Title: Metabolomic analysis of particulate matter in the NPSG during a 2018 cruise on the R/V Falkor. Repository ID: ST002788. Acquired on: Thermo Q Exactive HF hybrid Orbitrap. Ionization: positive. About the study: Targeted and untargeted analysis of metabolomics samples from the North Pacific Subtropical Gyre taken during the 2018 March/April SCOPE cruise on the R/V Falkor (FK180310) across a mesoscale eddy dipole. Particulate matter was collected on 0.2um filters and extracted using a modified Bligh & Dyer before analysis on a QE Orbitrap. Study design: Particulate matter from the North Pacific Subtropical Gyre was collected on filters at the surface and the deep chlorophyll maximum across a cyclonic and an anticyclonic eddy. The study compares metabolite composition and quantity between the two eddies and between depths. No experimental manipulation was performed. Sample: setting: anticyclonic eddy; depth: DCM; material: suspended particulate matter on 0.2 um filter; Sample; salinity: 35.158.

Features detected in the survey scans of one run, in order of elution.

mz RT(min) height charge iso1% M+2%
184.097 4.53 5.3e4 - - -
251.985 4.53 5.3e4 - - -
167.093 4.53 5.1e4 - - -
336.326 4.53 5.0e4 - - -
161.133 4.53 4.9e4 - - -
354.099 4.53 4.9e4 - - -
142.123 4.55 5.1e4 - - -
330.264 4.58 5.1e4 - - -
291.200 4.58 4.9e4 - - -
492.281 4.58 4.5e4 - - -
237.112 4.59 5.9e4 - - -
73.532 4.59 5.7e4 - - -
214.108 4.59 5.6e4 - - -
432.296 4.59 4.9e4 - - -
198.113 4.61 5.6e4 - - -
243.159 4.61 4.6e4 - - -
155.082 4.62 5.1e4 - - -
243.207 4.65 4.6e4 - - -
139.112 4.68 2.7e5 - - -
271.191 4.68 6.5e4 - - -
187.144 4.68 6.2e4 - - -
284.149 4.68 5.4e4 - - -
212.140 4.70 2.0e5 - - -
241.144 4.70 1.9e5 - - -
151.123 4.70 1.4e5 - - -
172.116 4.70 6.5e4 - - -
221.117 4.70 5.5e4 - - -
137.108 4.70 4.9e4 - - -
143.107 4.70 4.8e4 - - -
317.160 4.70 4.7e4 - - -
168.150 4.71 8.1e4 - - -
165.062 4.71 6.8e4 - - -
335.226 4.71 6.2e4 - - -
482.296 4.71 5.0e4 - - -
75.100 4.73 5.8e4 - - -
227.092 4.74 5.5e4 - - -
231.116 4.74 5.4e4 - - -
400.992 4.74 5.3e4 - - -
188.092 4.76 5.1e4 - - -
137.133 4.76 4.6e4 - - -
